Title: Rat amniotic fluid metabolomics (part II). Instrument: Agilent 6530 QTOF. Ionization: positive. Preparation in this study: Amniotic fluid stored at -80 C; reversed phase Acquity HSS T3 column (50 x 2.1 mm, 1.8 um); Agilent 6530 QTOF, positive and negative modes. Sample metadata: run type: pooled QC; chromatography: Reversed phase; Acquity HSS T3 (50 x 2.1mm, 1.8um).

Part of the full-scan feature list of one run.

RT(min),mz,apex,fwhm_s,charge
15.79,174.044,5.3e3,5,2
15.80,347.082,8.3e3,5,-
15.80,143.107,6.2e3,5,-
15.80,388.108,2.7e3,5,1
15.80,394.074,2.2e3,5,-
15.80,353.100,1.9e3,5,-
15.80,161.116,2.0e3,5,-
15.81,237.147,3.7e3,5,-
15.82,129.028,2.2e3,5,-
15.85,226.181,1.1e4,5,1
15.89,245.116,9.7e3,5,-
15.89,223.134,4.7e3,5,-
15.90,129.029,2.2e3,5,-
15.95,277.144,1.9e3,4,-
15.96,237.147,2.0e3,25,1
15.97,247.130,5.6e3,6,-
15.98,245.100,8.7e3,8,-
15.98,225.146,3.1e3,8,-
16.00,173.976,2.2e3,54,-
16.00,156.990,1.9e3,5,-
16.00,140.993,3.3e3,30,-
16.00,129.028,2.3e3,7,-
16.03,136.042,1.9e3,26,-
16.05,149.004,1.9e3,9,-
16.08,265.177,3.1e3,5,-
16.08,170.989,2.1e3,8,-
16.13,144.984,3.2e3,74,-
16.15,133.576,2.6e3,6,-
16.15,298.181,2.2e3,7,-
16.16,161.097,5.2e3,6,2
16.16,268.188,5.1e3,6,-
16.16,211.168,2.8e3,7,1
16.17,312.149,5.1e3,6,1
16.17,477.365,2.1e3,7,1
16.17,156.992,2.0e3,18,-
16.18,266.155,2.5e3,7,-
16.18,193.157,2.2e3,6,-
16.20,183.080,2.6e3,5,-
16.20,140.962,2.2e3,11,-
16.28,170.991,1.9e3,10,-
